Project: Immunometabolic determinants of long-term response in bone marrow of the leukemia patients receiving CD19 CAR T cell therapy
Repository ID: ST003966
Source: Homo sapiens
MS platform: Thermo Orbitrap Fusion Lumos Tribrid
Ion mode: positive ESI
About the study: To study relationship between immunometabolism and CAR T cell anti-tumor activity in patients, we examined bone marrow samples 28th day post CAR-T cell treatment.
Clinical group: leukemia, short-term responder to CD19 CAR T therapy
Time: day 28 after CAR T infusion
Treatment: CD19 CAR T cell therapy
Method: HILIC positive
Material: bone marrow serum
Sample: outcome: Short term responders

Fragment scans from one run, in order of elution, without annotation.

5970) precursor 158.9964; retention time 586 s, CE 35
51.0611 274
55.0540 303
56.9405 260
56.9645 750
58.0649 329
72.0805 999
98.9750 421
113.8635 271
128.9338 324
131.1175 596
154.1922 325

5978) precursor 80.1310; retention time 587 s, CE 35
42.0416 85
44.0462 353
51.0381 78
53.0118 62
55.0824 75
60.0743 261
61.0916 72
62.0884 999

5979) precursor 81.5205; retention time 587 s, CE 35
41.7887 921
45.8660 914
45.8704 832
47.6119 904
48.1869 858
49.7797 896
51.1004 914
52.0373 999
53.0383 919
55.1065 944
55.5983 853

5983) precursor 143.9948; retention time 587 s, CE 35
41.0385 375
42.0337 768
53.0001 387
56.9645 999
60.0169 346
60.9575 450
70.0122 462
77.0903 420
79.0176 785

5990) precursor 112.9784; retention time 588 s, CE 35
41.0384 487
42.0337 632
43.0177 480
44.0492 790
67.8814 385
69.0445 551
71.9516 999
88.0381 396
107.0948 499

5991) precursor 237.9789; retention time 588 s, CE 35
45.0333 270
53.0413 280
62.0246 294
66.0115 347
73.0282 447
86.0961 999
87.0439 605
87.0994 704
111.9841 333
114.8558 380
132.9579 570
136.9306 402
149.0953 300
155.9739 365
172.9518 424

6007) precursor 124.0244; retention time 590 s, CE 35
42.0336 999
83.0600 507
92.9702 88

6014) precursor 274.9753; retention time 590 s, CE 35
51.0791 320
70.0649 290
88.0755 416
98.9750 999
106.0859 398
157.1163 362
232.9191 321

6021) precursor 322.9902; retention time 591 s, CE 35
56.9645 25
98.9750 999
116.9855 271
134.9960 48
140.0014 24
240.9865 68
258.9970 240
277.0074 84

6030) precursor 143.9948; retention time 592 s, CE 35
42.0337 530
50.9573 435
60.9575 999
66.9870 406
71.9164 420
79.0176 738
81.0695 497
88.0230 993

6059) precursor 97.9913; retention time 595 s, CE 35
42.0337 106
56.0493 168
56.9645 999
70.0649 102

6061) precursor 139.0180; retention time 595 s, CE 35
50.7255 32
56.9645 999

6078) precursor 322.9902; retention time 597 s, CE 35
56.9645 25
98.9750 999
116.9855 267
134.9961 46
140.0014 27
240.9864 74
258.9969 256
277.0074 89

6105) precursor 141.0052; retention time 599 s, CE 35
45.3262 469
46.8613 476
47.2351 474
56.9646 999
71.2016 453
72.2536 478
75.7095 480
76.8532 476
85.1337 498
93.2872 486

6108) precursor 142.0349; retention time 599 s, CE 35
41.1531 944
42.8729 949
45.2019 709
45.5993 643
53.1058 766
57.3740 742
59.6256 824
59.6855 708
61.7225 801
65.2114 856
70.2318 816
81.6742 706
96.0405 700
105.9687 741
115.7992 829
128.4521 999
132.5355 930

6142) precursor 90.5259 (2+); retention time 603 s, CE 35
44.0493 999
46.8689 63
49.2534 79
50.7258 73
54.9387 60
62.9683 65
72.0805 135
98.9283 68
104.4246 66
108.5556 67
117.4055 66
154.3315 68
174.4176 74
178.2843 283
178.2940 144
179.1226 70

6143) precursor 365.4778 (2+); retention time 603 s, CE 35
78.3540 267
98.9750 999
119.4398 339
122.7893 283
129.0663 268
144.0166 415
149.5822 290
149.5927 358
149.6075 337
149.6170 487
149.6305 343
149.6420 302
168.0431 268
176.8460 269
178.2906 459
180.9777 522
196.6328 274
256.9644 531
274.9747 317
282.9616 274
283.9749 556
289.9616 281
323.9910 930
324.0902 291
324.9868 401
385.7411 280
401.7186 283
436.1563 384

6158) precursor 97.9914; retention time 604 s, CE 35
42.0337 46
43.9568 24
56.0494 42
56.9645 999
70.0648 27
80.0494 23
84.0747 21

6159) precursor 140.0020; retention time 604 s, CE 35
42.8251 476
43.7385 478
43.7468 556
44.3319 501
49.2527 450
56.9647 999
57.2914 505
58.8942 463
62.2431 512
64.6253 582
73.4589 507
90.4020 512
93.2635 510
104.1442 550

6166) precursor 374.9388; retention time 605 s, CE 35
82.0616 377
86.0962 760
98.9749 999
116.9857 352
157.0118 345

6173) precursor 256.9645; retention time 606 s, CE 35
47.5052 382
58.3029 429
61.4119 456
64.7511 450
70.8497 444
79.3694 366
82.8936 449
98.9751 999
99.4419 447
116.2806 512
118.6903 478
139.2442 434
149.5942 606
149.6049 702
149.6176 881
149.6297 715
149.6396 427
217.4070 400

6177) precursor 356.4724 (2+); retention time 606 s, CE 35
98.9750 999
116.9855 253
134.9960 43
178.2825 22
178.2920 77
180.9781 22
214.9534 46
215.9231 22
232.9269 34
232.9640 39
250.9366 46
253.1040 79
256.9640 809
272.9361 56
273.9387 59
274.9368 384
274.9745 821
290.9471 58
291.9497 99
291.9705 20
292.9476 725
292.9853 184
297.9907 61
310.9581 138
315.9635 39
316.0016 27
338.9667 66

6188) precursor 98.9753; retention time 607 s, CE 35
43.0177 101
55.0541 60
56.9645 999
81.0444 51
98.9752 73

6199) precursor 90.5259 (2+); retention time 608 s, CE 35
44.0493 999
44.1077 55
46.0456 56
50.3786 66
50.7251 102
54.3782 53
55.6389 55
55.8751 55
65.0384 83
72.0804 197
76.3177 60
84.3154 57
147.7213 68
162.0384 57
178.2800 89
178.2883 399
178.2971 103

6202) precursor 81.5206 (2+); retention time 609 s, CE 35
51.1142 492
58.9384 434
59.6109 443
63.1013 533
64.9886 398
64.9952 375
73.6011 443
78.7359 406
86.2725 455
104.1684 449
149.5868 410
149.6012 509
149.6110 999
149.6248 763
149.6342 656
149.6482 468
151.7980 448

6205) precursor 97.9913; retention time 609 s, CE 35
42.0337 46
56.0493 48
56.9645 999
70.0648 27

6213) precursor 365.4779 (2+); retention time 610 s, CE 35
84.1528 171
86.1454 182
98.9749 572
114.6766 135
125.4352 151
133.3647 148
136.1608 165
158.9075 160
178.2903 999
180.3321 191
180.9775 180
182.9016 154
199.7222 169
256.9638 354
264.9532 361
274.9742 399
282.9638 456
323.9888 227
324.9880 292
340.6073 171
375.0657 152
470.1731 179
562.0895 156

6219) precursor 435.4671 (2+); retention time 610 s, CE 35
98.9749 282
149.5960 64
149.6063 82
149.6199 72
149.6306 86
214.9544 80
216.9491 193
234.9601 150
252.9711 58
256.9639 868
274.9745 999
292.9850 154
350.8760 97
368.8880 129
371.9131 108
373.9107 60
374.9378 223
380.9178 65
382.9135 138
391.9203 373
392.4216 77
392.9481 131
400.9257 331
466.8566 94
490.8549 125
508.8660 267
526.8762 110
532.9273 269

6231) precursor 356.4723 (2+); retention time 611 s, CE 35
98.9750 999
99.9785 22
116.9856 250
134.9961 35
140.0017 22
149.6135 22
180.9787 28
214.9534 41
232.9263 21
250.9363 39
253.1040 58
256.9641 819
272.9366 38
273.9389 58
274.9370 329
274.9747 789
290.9472 65
291.9496 89
292.9478 687
292.9854 150
297.9910 44
310.9580 128
315.9630 24
338.9670 66

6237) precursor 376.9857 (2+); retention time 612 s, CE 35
98.9751 53
192.8882 75
210.8987 62
216.9493 22
234.8988 218
234.9597 24
252.9093 813
256.9641 193
257.0721 33
270.9198 999
274.9745 197
275.9253 29
288.9306 222
292.9854 26
293.9356 34
294.9199 368
295.0268 23
312.9304 512
321.9310 35
330.9402 141
335.9462 36
374.9380 40
392.9490 21
414.9534 23
